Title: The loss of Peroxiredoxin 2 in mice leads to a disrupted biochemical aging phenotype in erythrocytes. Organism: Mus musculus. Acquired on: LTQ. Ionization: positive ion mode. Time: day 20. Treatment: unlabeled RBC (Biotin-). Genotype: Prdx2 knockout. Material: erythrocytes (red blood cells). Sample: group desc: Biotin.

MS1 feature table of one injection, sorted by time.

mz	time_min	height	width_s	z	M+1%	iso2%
345.2	6.25	2.5e4	15	-	-	-
463.1	6.25	2.4e4	3	-	-	-
315.2	6.25	2.3e4	4	-	-	-
386.5	6.25	2.0e4	3	-	-	-
249.1	6.25	2.0e4	8	-	-	-
476.4	6.25	1.9e4	6	-	-	-
664.2	6.25	1.8e4	2	-	-	-
311.1	6.25	1.8e4	5	-	-	-
266.3	6.25	1.8e4	4	-	-	-
305.2	6.25	1.7e4	4	-	-	-
363.3	6.25	1.7e4	4	-	-	-
873.0	6.25	1.7e4	4	-	-	-
744.5	6.25	1.7e4	8	-	-	-
754.3	6.25	1.5e4	6	-	-	-
900.4	6.25	1.5e4	3	-	-	-
374.3	6.25	1.2e4	6	-	-	-
163.1	6.26	9.1e4	22	-	-	-
478.0	6.26	6.8e4	4	-	-	-
425.2	6.26	6.1e4	5	-	-	-
218.7	6.26	3.8e4	2	-	-	-
531.4	6.26	3.7e4	5	-	-	-
742.2	6.26	3.7e4	4	-	-	-
896.6	6.26	3.1e4	4	-	-	-
519.6	6.26	3.1e4	5	-	-	-
334.1	6.26	2.9e4	2	-	-	-
312.1	6.26	2.4e4	4	-	-	-
554.3	6.26	2.4e4	1	-	-	-
650.3	6.26	2.2e4	4	-	-	-
761.2	6.26	1.9e4	4	-	-	-
404.2	6.26	1.9e4	7	-	-	-
348.2	6.26	1.9e4	2	-	-	-
612.1	6.26	1.7e4	3	-	-	-
902.2	6.26	1.2e4	4	-	-	-
544.0	6.26	1.1e4	5	-	-	-
409.7	6.26	7.5e4	5	-	-	-
223.0	6.26	4.8e4	31	-	-	-
798.7	6.26	3.3e4	2	-	-	-
283.8	6.26	3.3e4	3	-	-	-
464.1	6.26	3.2e4	4	-	-	-
780.5	6.26	3.2e4	3	-	-	-
236.1	6.26	3.0e4	6	-	-	-
287.1	6.26	2.7e4	3	-	-	-
162.3	6.26	2.5e4	5	-	-	-
288.1	6.26	2.4e4	13	-	-	-
816.6	6.26	2.3e4	7	-	-	-
667.1	6.26	2.3e4	2	-	-	-
845.8	6.26	2.2e4	6	-	-	-
291.2	6.26	2.1e4	8	-	-	-
528.2	6.26	2.1e4	2	-	-	-
499.2	6.26	1.9e4	7	-	-	-
340.4	6.26	1.6e4	8	-	-	-
562.7	6.26	1.3e4	4	-	-	-
458.3	6.26	1.1e4	4	-	-	-
852.0	6.27	9.2e4	3	-	-	-
764.3	6.27	8.1e4	3	1	43	-
203.0	6.27	6.7e4	26	-	-	-
271.1	6.27	3.6e4	16	-	-	-
332.2	6.27	3.6e4	4	-	-	-
323.4	6.27	3.5e4	9	-	-	-
895.6	6.27	3.1e4	5	-	-	-
772.5	6.27	3.1e4	6	-	-	-
671.9	6.27	2.8e4	4	-	-	-
264.1	6.27	2.7e4	9	-	-	-
290.0	6.27	2.5e4	8	-	-	-
774.5	6.27	2.4e4	3	-	-	-
480.3	6.27	2.2e4	9	-	-	-
502.4	6.27	2.2e4	2	-	-	-
700.7	6.27	2.0e4	4	-	-	-
878.5	6.27	1.8e4	4	-	-	-
250.1	6.27	1.8e4	9	-	-	-
275.1	6.27	1.7e4	11	-	-	-
548.4	6.27	1.7e4	6	-	-	-
910.4	6.27	1.5e4	4	-	-	-
472.4	6.27	1.4e4	4	-	-	-
234.1	6.28	7.5e4	14	-	-	-
212.0	6.28	5.1e4	2	-	-	-
100.2	6.28	4.0e4	24	-	-	-
344.9	6.28	2.5e4	2	-	-	-
276.1	6.28	2.5e4	16	-	-	-
451.3	6.28	2.4e4	6	-	-	-
589.5	6.28	1.7e4	2	-	-	-
876.5	6.28	1.2e4	2	-	-	-
412.6	6.29	5.5e4	5	1	40	-
308.0	6.29	2.9e4	6	-	-	-
792.4	6.29	2.4e4	4	-	-	-
334.6	6.29	2.1e4	3	-	-	-
467.5	6.29	2.1e4	3	-	-	-
428.0	6.29	1.8e4	5	-	-	-
365.7	6.29	1.5e4	3	-	-	-
329.9	6.29	4.9e4	14	-	-	-
256.2	6.29	3.9e4	16	-	-	-
903.9	6.29	3.8e4	1	-	-	-
302.0	6.29	2.2e4	8	-	-	-
281.1	6.29	2.0e4	14	-	-	-
448.1	6.29	1.7e4	2	-	-	-
461.6	6.29	1.6e4	2	1	45	-
916.2	6.29	1.5e4	3	-	-	-
522.1	6.29	1.3e4	5	-	-	-
546.2	6.30	3.2e4	3	-	-	-
218.1	6.30	3.1e4	12	-	-	-
314.9	6.30	1.9e4	3	-	-	-
523.2	6.30	1.1e4	4	-	-	-
610.0	6.30	1.1e4	2	-	-	-
322.9	6.30	3.5e4	2	-	-	-
228.2	6.30	2.9e4	3	-	-	-
578.0	6.30	2.6e4	1	-	-	-
289.0	6.30	2.4e4	8	-	-	-
505.2	6.30	1.9e4	2	-	-	-
343.3	6.30	1.9e4	2	-	-	-
404.4	6.30	1.6e4	5	-	-	-
341.0	6.30	1.5e4	2	-	-	-
227.1	6.31	2.1e4	17	-	-	-
332.8	6.31	2.0e4	2	-	-	-
244.2	6.31	1.9e4	4	-	-	-
366.4	6.31	1.4e4	4	-	-	-
229.1	6.32	8.7e4	7	-	-	-
192.0	6.32	3.6e4	28	-	-	-
325.4	6.32	3.5e4	17	-	-	-
292.1	6.32	2.4e4	7	-	-	-
352.9	6.32	1.6e4	5	-	-	-
421.5	6.32	1.3e4	3	-	-	-
337.9	6.32	2.6e4	6	-	-	-
367.3	6.32	2.5e4	12	-	-	-
190.1	6.32	2.5e4	28	-	-	-
226.1	6.32	2.5e4	15	-	-	-
317.8	6.32	2.4e4	4	-	-	-
314.0	6.32	1.8e4	11	-	-	-
329.1	6.32	1.7e4	2	-	-	-
202.0	6.33	7.1e4	17	-	-	-
231.1	6.33	3.1e4	15	-	-	-
215.1	6.33	3.1e4	11	-	-	-
243.1	6.33	2.3e4	10	-	-	-
172.1	6.34	8.7e4	7	-	-	-
413.0	6.34	3.2e4	5	-	-	-
274.1	6.34	3.2e4	8	-	-	-
191.1	6.34	3.1e4	19	-	-	-
282.0	6.34	2.6e4	2	-	-	-
427.3	6.34	1.8e4	8	-	-	-
387.4	6.34	1.6e4	2	-	-	-
414.6	6.34	1.1e4	1	-	-	-
321.2	6.34	1.4e4	3	-	-	-
312.2	6.34	1.4e4	4	-	-	-
377.2	6.35	1.5e4	3	-	-	-
341.3	6.35	1.2e4	2	-	-	-
295.0	6.36	3.5e4	12	-	-	-
233.0	6.36	2.5e4	8	-	-	-
363.2	6.36	2.3e4	4	-	-	-
311.0	6.36	2.0e4	9	-	-	-
405.2	6.36	1.5e4	4	-	-	-
377.8	6.36	1.2e4	3	-	-	-
364.9	6.36	1.1e4	8	-	-	-
410.1	6.36	5.4e4	2	-	-	-
257.1	6.36	3.1e4	15	-	-	-
299.0	6.36	2.6e4	20	-	-	-
237.1	6.36	2.2e4	13	-	-	-
248.1	6.36	1.9e4	11	-	-	-
315.0	6.36	1.8e4	4	-	-	-
338.9	6.36	1.7e4	3	-	-	-
320.0	6.36	1.5e4	5	-	-	-
171.2	6.37	6.7e4	32	-	-	-
188.0	6.37	3.7e4	15	-	-	-
255.1	6.37	3.3e4	12	-	-	-
230.1	6.37	3.2e4	10	-	-	-
335.8	6.37	2.9e4	5	-	-	-
286.1	6.37	2.7e4	9	-	-	-
251.1	6.37	2.6e4	19	-	-	-
262.0	6.37	2.3e4	8	-	-	-
254.1	6.37	2.2e4	12	-	-	-
160.1	6.37	2.1e4	19	-	-	-
393.1	6.37	2.1e4	6	-	-	-
293.1	6.37	2.1e4	8	-	-	-
342.1	6.37	1.5e4	2	-	-	-
390.4	6.37	1.1e4	2	-	-	-
184.1	6.38	7.6e4	21	-	-	-
309.0	6.38	3.3e4	5	-	-	-
312.9	6.38	2.8e4	5	-	-	-
309.8	6.38	2.3e4	3	-	-	-
253.1	6.38	2.1e4	7	-	-	-
468.8	6.38	1.9e4	8	1	32	-
261.2	6.38	1.9e4	10	-	-	-
277.1	6.38	1.8e4	9	-	-	-
266.1	6.38	1.3e4	9	-	-	-
339.5	6.38	1.1e4	4	-	-	-
526.2	6.39	3.6e4	6	-	-	-
285.1	6.39	3.0e4	9	-	-	-
240.1	6.39	2.8e4	16	-	-	-
323.5	6.39	2.7e4	7	-	-	-
259.2	6.39	2.6e4	4	-	-	-
242.1	6.39	2.5e4	19	-	-	-
258.0	6.39	2.2e4	8	-	-	-
804.2	6.39	2.2e4	3	-	-	-
316.0	6.39	2.2e4	4	-	-	-
214.1	6.39	2.1e4	31	-	-	-
340.6	6.39	2.0e4	2	-	-	-
317.0	6.39	1.9e4	7	-	-	-
363.8	6.39	1.9e4	5	-	-	-
140.2	6.39	1.8e4	15	-	-	-
118.1	6.39	1.7e4	41	-	-	-
343.1	6.39	1.4e4	4	-	-	-
321.5	6.39	1.3e4	6	-	-	-
379.0	6.39	1.1e4	8	-	-	-
411.8	6.39	7.0e4	5	-	-	-
136.1	6.39	6.5e4	32	-	-	-
193.2	6.39	4.5e4	18	-	-	-
162.1	6.39	3.3e4	25	-	-	-
225.1	6.39	3.3e4	9	-	-	-
283.1	6.39	3.0e4	11	-	-	-
138.2	6.39	2.8e4	34	-	-	-
216.1	6.39	2.3e4	17	-	-	-
238.1	6.39	1.8e4	13	-	-	-
281.9	6.39	1.6e4	4	-	-	-
540.2	6.39	1.3e4	5	-	-	-
220.0	6.40	4.0e4	9	-	-	-
156.2	6.40	1.8e4	10	-	-	-
282.2	6.40	1.7e4	5	-	-	-
339.9	6.40	1.6e4	4	-	-	-
425.4	6.40	1.3e4	6	-	-	-
351.1	6.40	1.1e4	2	-	-	-
124.1	6.40	8.0e4	33	-	-	-
170.1	6.40	4.8e4	27	-	-	-
298.0	6.40	3.6e4	11	-	-	-
370.3	6.40	2.0e4	3	1	34	-
346.1	6.40	1.2e4	4	-	-	-
431.3	6.40	1.1e4	3	-	-	-
158.2	6.41	2.2e4	34	-	-	-
252.1	6.41	1.7e4	9	-	-	-
358.7	6.41	1.1e4	2	-	-	-
453.4	6.41	1.1e4	4	-	-	-
183.1	6.42	5.0e4	41	-	-	-
408.8	6.42	2.8e4	3	-	-	-
409.9	6.42	2.5e4	6	-	-	-
326.2	6.42	1.4e4	5	-	-	-
210.9	6.43	4.5e4	29	-	-	-
259.9	6.43	3.9e4	20	-	-	-
142.2	6.43	1.5e4	12	-	-	-
317.1	6.43	1.3e4	5	-	-	-
222.0	6.44	2.4e4	34	-	-	-
250.0	6.44	1.8e4	13	-	-	-
408.4	6.45	1.5e4	6	-	-	-
323.0	6.45	2.0e4	2	-	-	-
410.3	6.46	3.5e4	4	-	-	-
482.8	6.46	2.2e4	14	-	-	-
392.1	6.46	1.5e4	8	-	-	-
133.1	6.47	2.7e4	37	-	-	-
426.1	6.47	1.1e4	6	-	-	-
805.0	6.48	2.4e4	4	-	-	-
125.2	6.49	1.5e4	31	-	-	-
606.9	6.49	1.2e4	7	-	-	-
411.3	6.51	5.2e4	7	-	-	-
805.6	6.51	3.5e4	3	1	35	-
409.1	6.52	1.7e4	7	-	-	-
410.9	6.54	4.1e4	6	-	-	-
126.2	6.61	3.7e4	2	-	-	-
144.2	6.61	2.9e4	13	-	-	-
134.2	6.61	2.8e4	31	-	-	-
336.2	6.62	1.7e4	5	-	-	-
368.8	6.62	1.5e4	4	-	-	-
805.2	6.64	1.3e4	5	-	-	-
408.9	6.64	1.2e4	3	-	-	-
412.8	6.65	1.2e4	2	-	-	-
117.1	6.66	2.3e4	24	-	-	-
132.2	6.66	2.0e4	31	-	-	-
127.2	6.67	6.7e4	9	-	-	-
129.2	6.67	5.1e4	14	-	-	-
131.1	6.67	3.9e4	8	-	-	-
145.1	6.67	3.3e4	31	-	-	-
128.2	6.67	3.1e4	2	-	-	-
116.2	6.67	3.0e4	5	-	-	-
115.2	6.67	3.0e4	24	-	-	-
146.1	6.67	2.7e4	6	-	-	-
159.1	6.67	2.7e4	36	-	-	-
113.2	6.67	2.0e4	12	-	-	-
122.3	6.67	1.7e4	4	-	-	-
111.2	6.67	1.2e4	4	-	-	-
309.9	6.67	1.1e4	2	-	-	-
123.1	6.67	9.1e4	9	-	-	-
304.0	6.67	1.1e4	3	-	-	-
278.4	6.71	1.3e4	3	-	-	-
120.2	6.72	1.6e4	21	-	-	-
178.0	6.73	6.1e4	47	-	-	-
804.9	6.74	1.3e4	4	1	77	-
106.2	6.75	2.7e4	4	-	-	-
329.9	6.76	1.5e4	9	-	-	-
409.4	6.79	1.3e4	3	-	-	-
126.1	6.84	3.8e4	2	-	-	-
606.8	6.86	1.2e4	3	-	-	-
409.4	6.96	1.2e4	3	-	-	-
337.0	6.97	1.3e4	2	-	-	-
394.4	6.97	8.2e4	6	-	-	-
410.3	6.97	1.4e4	4	-	-	-
411.9	6.98	1.3e4	8	-	-	-
805.4	6.98	1.2e4	10	-	-	-
336.4	7.05	1.4e4	2	-	-	-
411.0	7.13	1.9e4	24	-	-	-
336.8	7.18	1.2e4	8	-	-	-
410.2	7.20	1.2e4	12	-	-	-
394.4	7.21	5.8e4	4	-	-	-
410.7	7.26	1.6e4	8	-	-	-
336.8	7.30	1.2e4	7	1	29	-
805.1	7.33	1.4e4	10	-	-	-
